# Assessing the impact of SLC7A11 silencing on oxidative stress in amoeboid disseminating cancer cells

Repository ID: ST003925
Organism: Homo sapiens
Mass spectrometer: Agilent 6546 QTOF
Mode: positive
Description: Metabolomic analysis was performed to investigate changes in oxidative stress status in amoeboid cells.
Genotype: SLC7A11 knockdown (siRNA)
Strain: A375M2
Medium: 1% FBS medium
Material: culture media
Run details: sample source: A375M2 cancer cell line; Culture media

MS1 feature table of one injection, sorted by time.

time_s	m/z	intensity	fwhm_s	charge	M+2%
216	351.156	6.8e3	4	-	-
216	171.112	6.7e3	5	-	-
216	851.259	6.6e3	5	-	-
216	111.091	6.5e3	6	-	-
216	134.059	6.4e3	5	-	-
216	266.074	6.1e3	4	-	-
216	371.226	5.9e3	6	-	-
216	288.154	5.9e3	6	-	-
216	228.096	5.8e3	5	-	-
216	106.064	5.7e3	4	-	-
216	178.086	5.5e3	4	-	-
217	258.143	4.0e4	14	1	-
217	150.054	3.8e4	5	1	-
217	581.257	2.5e4	8	1	8
217	126.065	1.9e4	5	-	-
217	122.059	1.7e4	5	-	-
217	110.096	1.3e4	12	-	-
217	102.091	1.3e4	13	-	-
217	434.211	1.1e4	9	1	-
217	156.101	1.1e4	12	-	-
217	370.152	1.0e4	4	-	-
217	288.201	8.4e3	5	-	-
217	113.059	8.1e3	13	-	-
217	126.091	8.0e3	5	-	-
217	713.309	7.3e3	5	-	-
217	181.132	7.2e3	9	-	-
217	267.057	6.6e3	5	-	-
217	613.155	6.1e3	4	-	-
217	213.122	5.7e3	9	-	-
218	310.108	2.6e4	11	1	-
218	145.049	1.9e4	7	-	-
218	147.112	1.4e4	15	-	-
218	181.105	9.1e3	12	-	-
218	167.117	8.3e3	13	-	-
219	609.256	4.1e4	8	1	8
219	587.273	2.4e4	8	1	-
219	254.148	2.0e4	13	-	-
219	199.070	1.7e4	12	-	-
219	603.239	1.5e4	11	1	-
219	902.389	1.3e4	6	1	-
219	280.125	1.3e4	13	-	-
219	880.406	1.3e4	6	1	-
219	490.168	9.6e3	9	1	-
219	236.138	7.2e3	14	-	-
219	155.117	7.0e3	11	-	-
219	368.064	6.0e3	9	-	-
220	126.054	3.5e4	14	1	-
220	667.214	1.7e4	9	1	45
220	227.137	1.5e4	12	-	-
220	302.107	1.0e4	15	-	-
220	304.185	9.9e3	10	-	-
220	153.065	9.1e3	14	-	-
220	725.172	7.1e3	10	1	63
221	245.148	1.5e4	12	-	-
221	100.021	1.1e4	8	-	-
221	146.026	8.5e3	11	-	-
221	661.196	7.6e3	8	-	-
222	241.117	2.3e4	14	1	-
222	332.096	1.6e4	12	1	-
222	202.179	1.2e4	7	-	-
222	420.102	1.1e4	11	1	-
222	398.121	7.5e3	12	1	-
223	239.105	1.3e4	18	-	-
223	374.081	1.1e4	13	-	-
223	200.973	8.9e3	11	-	-
223	235.995	8.0e3	9	-	-
223	529.127	6.9e3	10	1	-
223	494.107	6.4e3	11	-	-
223	510.256	6.3e3	12	-	-
223	191.075	5.6e3	15	-	-
224	257.977	1.7e4	10	1	-
224	142.085	1.2e4	8	-	-
224	551.109	8.1e3	10	1	-
224	507.127	5.7e3	8	-	-
225	427.184	1.7e4	12	1	-
225	449.165	1.5e4	11	1	-
225	267.143	1.4e4	8	-	-
225	229.163	8.4e3	4	-	-
225	119.089	6.3e3	9	-	-
226	300.190	2.1e4	7	1	-
226	262.127	1.3e4	12	1	-
226	302.118	7.5e3	12	-	-
226	241.153	6.3e3	8	-	-
227	124.075	1.7e4	8	-	-
227	170.080	7.6e3	9	-	-
227	106.064	6.4e3	5	-	-
227	507.123	6.3e3	16	1	-
228	134.059	4.0e4	8	1	-
228	142.017	8.7e3	24	-	-
229	164.929	5.7e3	24	-	-
229	169.057	5.7e3	16	-	-
230	156.032	3.8e4	23	1	-
230	132.986	3.4e4	7	-	-
230	266.029	2.2e4	10	-	-
230	204.054	1.8e4	14	1	-
230	376.026	1.5e4	7	1	-
230	244.047	1.3e4	11	-	-
230	191.039	1.1e4	21	-	-
230	389.112	7.3e3	10	1	-
230	242.984	7.1e3	17	-	-
230	515.086	5.9e3	7	1	-
230	250.052	5.5e3	8	-	-
231	383.113	3.4e4	10	1	-
231	219.025	2.4e4	16	1	13
231	405.090	2.1e4	9	1	-
231	212.973	1.8e4	18	1	-
231	261.086	8.1e3	10	-	-
231	320.129	7.3e3	13	-	-
231	242.916	7.2e3	22	-	-
232	203.060	1.9e4	11	1	23
232	257.133	1.8e4	17	-	-
232	216.053	1.3e4	20	-	-
232	324.035	8.7e3	17	-	-
232	205.066	7.7e3	11	-	-
232	190.991	6.1e3	13	-	-
233	390.189	1.4e4	12	1	-
233	175.118	1.0e4	32	-	-
233	276.074	7.0e3	18	-	-
234	279.115	1.3e4	19	-	-
234	412.170	1.0e4	13	1	-
234	302.053	7.2e3	15	-	-
234	156.041	6.3e3	18	-	-
234	339.988	6.2e3	22	-	-
235	140.067	1.6e4	14	-	-
235	346.016	7.0e3	15	-	-
236	434.152	2.5e4	12	1	-
236	418.175	1.6e4	12	1	24
236	202.037	1.2e4	15	-	-
236	353.051	1.1e4	12	1	45
236	492.110	1.0e4	11	1	17
236	359.067	8.4e3	14	-	-
236	331.995	6.7e3	21	-	-
236	440.169	6.5e3	10	-	-
236	353.977	5.6e3	21	-	-
237	301.109	6.5e3	13	-	-
237	296.095	6.3e3	14	-	-
237	476.133	6.0e3	11	-	-
237	573.212	5.8e3	10	1	-
238	238.034	7.6e3	13	-	-
239	557.234	6.5e3	9	1	-
241	411.107	8.1e3	11	-	-
241	544.149	5.8e3	9	1	-
242	528.172	6.4e3	9	1	-
245	922.001	6.3e3	20	-	-
247	158.995	8.5e3	18	-	-
247	118.920	8.2e3	11	-	-
248	614.295	1.0e4	11	-	-
249	669.289	2.0e4	5	1	-
249	214.916	1.5e4	10	-	-
249	600.279	1.2e4	16	1	-
249	196.906	8.8e3	8	-	-
249	582.268	8.6e3	12	1	-
249	236.898	7.2e3	17	-	-
249	152.078	6.4e3	5	-	-
249	144.980	6.3e3	9	-	-
249	265.021	5.6e3	15	-	-
250	302.107	7.8e3	7	-	-
250	711.310	6.4e3	4	1	-
251	128.985	3.2e4	6	-	-
251	135.002	3.0e4	3	-	-
251	317.126	2.8e4	5	1	-
251	110.975	2.4e4	4	-	-
251	316.135	2.3e4	6	-	-
251	310.107	2.1e4	6	1	-
251	100.990	2.0e4	3	-	-
251	219.017	1.4e4	3	-	-
251	587.269	1.0e4	4	-	-
251	280.125	9.7e3	7	-	-
251	218.938	9.1e3	12	-	-
251	581.256	9.1e3	5	-	-
251	603.240	8.8e3	3	-	-
251	508.049	6.1e3	9	-	-
251	150.967	6.0e3	6	-	-
252	254.148	2.5e4	5	-	-
252	524.113	2.1e4	4	1	-
252	530.130	2.1e4	4	-	-
252	154.968	1.7e4	9	-	-
252	199.106	1.6e4	5	-	-
252	158.116	1.3e4	4	-	-
252	147.112	1.2e4	6	-	-
252	110.096	1.2e4	4	-	-
252	227.137	1.1e4	5	-	-
252	112.075	1.1e4	5	-	-
252	156.101	9.4e3	5	-	-
252	102.091	8.9e3	8	-	-
252	106.028	8.2e3	4	-	-
252	188.004	7.9e3	4	-	-
252	426.116	7.5e3	3	-	-
252	352.159	7.5e3	3	-	-
252	136.075	6.6e3	7	-	-
252	280.136	6.3e3	6	-	-
252	492.088	6.2e3	6	-	-
253	118.086	3.7e4	5	-	-
253	502.131	3.0e4	4	1	-
253	722.154	2.4e4	5	-	-
253	694.157	2.0e4	4	1	-
253	262.127	1.7e4	6	1	-
253	210.140	1.6e4	7	-	-
253	993.306	1.6e4	4	-	-
253	716.138	1.6e4	4	-	-
253	936.160	1.4e4	6	1	-
253	204.122	1.2e4	5	-	-
253	486.154	1.1e4	6	1	-
253	779.298	1.1e4	4	-	-
253	738.122	1.0e4	5	-	-
253	434.210	8.7e3	5	-	-
253	952.126	8.0e3	4	-	-
253	744.137	8.0e3	5	-	-
253	700.169	7.7e3	4	-	-
253	303.104	7.5e3	6	-	-
253	166.071	7.3e3	5	-	-
253	111.031	7.3e3	4	-	-
253	773.282	7.2e3	4	-	-
253	167.117	6.5e3	7	-	-
253	216.122	6.1e3	5	-	-
253	129.101	5.8e3	4	-	-
254	274.090	1.7e4	4	-	-
254	314.082	1.6e4	7	-	-
254	914.178	1.5e4	4	-	-
254	380.030	1.3e4	6	-	-
254	930.146	1.2e4	4	1	-
254	908.163	1.1e4	5	-	-
254	252.970	1.0e4	7	-	-
254	169.096	8.2e3	9	-	-
254	1150.167	7.7e3	4	-	-
254	1144.155	6.2e3	4	-	-
254	429.024	5.8e3	5	-	-
254	152.055	5.6e3	7	-	-
254	1166.133	5.6e3	5	-	-
255	105.044	3.8e4	8	-	-
255	615.031	2.7e4	5	1	-
255	105.000	1.9e4	6	-	-
255	111.007	1.2e4	6	-	-
255	294.099	1.1e4	5	-	-
255	572.056	1.1e4	4	-	-
255	346.990	9.6e3	5	-	-
255	139.002	6.5e3	4	-	-
256	107.072	4.0e4	7	1	-
256	658.994	3.3e4	5	-	-
256	637.013	3.3e4	5	1	-
256	137.046	3.1e4	7	1	-
256	229.153	2.7e4	8	1	-
256	665.011	2.7e4	6	1	-
256	472.986	2.4e4	7	1	-
256	122.059	2.4e4	8	-	-
256	407.029	2.4e4	5	1	18
256	873.003	2.3e4	5	1	-
256	851.019	1.9e4	6	1	-
256	429.010	1.8e4	6	-	-
256	643.026	1.8e4	6	1	-
256	879.016	1.5e4	6	1	-
256	108.043	1.5e4	7	-	-
256	202.179	1.5e4	6	-	-
256	857.033	1.5e4	5	-	-
256	680.977	1.4e4	6	-	-
256	153.040	1.4e4	5	-	-
256	1087.006	1.2e4	5	-	-
256	466.972	1.2e4	7	-	-
256	124.990	1.1e4	5	-	-
256	109.051	1.1e4	7	-	-
256	894.984	1.0e4	6	-	-
256	1108.991	1.0e4	5	-	-
256	686.992	9.8e3	7	-	-
256	1093.024	9.1e3	4	-	-
256	110.034	8.6e3	5	-	-
256	866.985	8.4e3	5	-	-
256	900.998	7.0e3	6	-	-
256	434.941	6.8e3	6	-	-
256	1071.044	6.8e3	4	-	-
256	230.988	6.1e3	5	-	-
256	916.965	6.1e3	6	-	-
256	888.970	5.9e3	5	-	-
256	1065.023	5.8e3	4	-	-
257	552.047	3.0e4	4	1	-
257	258.979	2.8e4	9	1	-
257	344.044	2.7e4	5	1	-
257	245.148	1.9e4	10	1	-
257	284.006	1.3e4	5	-	-
257	406.943	1.1e4	6	-	-
257	230.980	1.1e4	5	-	-
257	375.994	1.1e4	5	-	-
257	158.128	1.0e4	7	-	-
257	258.026	1.0e4	5	-	-
257	574.028	1.0e4	5	-	-
257	413.048	9.8e3	4	-	-
257	702.966	7.6e3	6	-	-
257	138.065	6.9e3	5	-	-
257	428.924	6.8e3	7	-	-
257	460.958	6.8e3	7	-	-
257	248.147	5.7e3	5	-	-
258	473.086	3.3e4	4	1	19
258	511.045	1.6e4	5	-	-
258	382.003	1.5e4	5	-	-
258	304.184	1.4e4	7	-	-
258	256.011	1.1e4	4	-	-
258	618.104	9.7e3	5	-	-
258	446.085	8.6e3	5	-	-
258	313.149	8.4e3	6	-	-
258	533.027	8.1e3	4	-	-
258	431.057	7.6e3	14	-	-
258	536.152	7.5e3	5	-	-
258	228.016	6.6e3	4	-	-
258	254.184	6.2e3	7	-	-
259	241.153	2.8e4	15	1	-
259	213.543	1.4e4	6	-	-
259	124.023	1.3e4	15	-	-
259	301.030	7.7e3	8	-	-
259	155.973	6.2e3	13	-	-
259	366.026	6.1e3	4	-	-
259	282.061	5.7e3	8	-	-
260	251.032	3.7e4	8	1	-
260	174.110	2.7e4	12	-	-
260	189.050	2.4e4	9	-	-
260	300.370	2.2e4	11	-	-
260	235.055	2.1e4	10	1	19
260	114.102	1.6e4	12	-	-
260	313.010	1.6e4	9	1	22
260	112.086	1.5e4	9	-	-
260	273.050	1.3e4	9	-	-
260	253.065	1.0e4	8	-	-
260	464.026	9.2e3	9	-	-
260	106.013	7.7e3	14	-	-
260	303.042	7.1e3	10	-	-
260	190.051	6.5e3	8	-	-
260	223.105	6.3e3	13	-	-
260	266.112	5.6e3	9	-	-
261	319.019	3.6e4	11	1	-
261	213.122	2.2e4	14	1	-
261	224.101	2.0e4	12	-	-
261	327.065	1.8e4	12	1	-
261	196.124	1.6e4	15	-	-
261	459.011	1.4e4	11	-	-
261	442.051	1.4e4	8	-	-
261	432.084	1.2e4	10	-	-
261	300.413	1.0e4	11	-	-
261	295.032	1.0e4	8	-	-
261	153.101	9.9e3	13	-	-
261	239.149	9.6e3	15	-	-
261	300.474	8.7e3	10	2	-
261	418.057	8.2e3	7	-	-
261	205.027	8.1e3	8	-	-
261	430.072	7.8e3	8	-	-
261	495.152	7.6e3	8	-	-
261	267.004	7.5e3	9	-	-
261	152.038	7.3e3	9	-	-
261	433.086	5.8e3	6	-	-
261	341.001	5.6e3	8	-	-
262	599.322	2.8e4	9	1	-
262	281.060	2.6e4	10	-	-
262	539.143	2.2e4	9	1	24
262	470.043	1.9e4	9	1	-
262	251.068	1.6e4	10	-	-
262	467.153	1.5e4	9	1	-
262	304.136	1.5e4	12	1	-
262	282.154	1.3e4	13	-	-
262	199.070	1.3e4	13	-	-
262	621.304	1.3e4	7	1	-
262	621.066	1.2e4	9	1	-
262	300.455	8.5e3	11	2	-
262	305.120	7.0e3	15	-	-
262	599.083	6.9e3	8	-	-
262	168.064	6.2e3	14	-	-
262	618.175	5.8e3	7	-	-
263	325.036	3.7e4	10	1	-
263	116.070	2.5e4	12	-	-
263	167.080	2.3e4	12	-	-
263	142.085	2.1e4	12	1	-
263	254.159	1.8e4	11	1	-
263	169.132	1.6e4	10	-	-
263	494.981	1.2e4	10	-	-
263	240.133	1.1e4	12	-	-
263	300.435	8.9e3	10	-	-
263	489.134	7.3e3	8	-	-
263	516.964	6.8e3	9	-	-
263	451.176	6.1e3	7	-	-
263	115.086	6.1e3	13	-	-
263	262.114	5.6e3	13	-	-
264	473.000	2.3e4	10	1	-
264	476.059	1.6e4	10	1	-
264	156.092	1.4e4	11	-	-
264	110.059	1.1e4	15	-	-
264	535.062	9.7e3	9	1	-
264	159.075	6.4e3	9	-	-
264	627.081	6.3e3	8	1	-
265	343.958	2.8e4	14	1	-
265	173.091	2.6e4	9	-	-
265	541.079	1.9e4	8	1	-
265	100.038	1.7e4	11	-	-
265	127.086	1.7e4	11	-	-
265	343.043	1.1e4	13	-	-
265	365.940	1.0e4	15	-	-
265	384.046	9.2e3	8	-	-
265	417.243	8.4e3	14	-	-
265	692.102	8.3e3	8	1	-
265	300.496	6.9e3	10	-	-
265	100.075	6.9e3	14	-	-
265	327.980	5.8e3	16	-	-
265	664.103	5.8e3	7	-	-
265	319.032	5.5e3	11	-	-
266	390.056	3.9e4	8	1	-
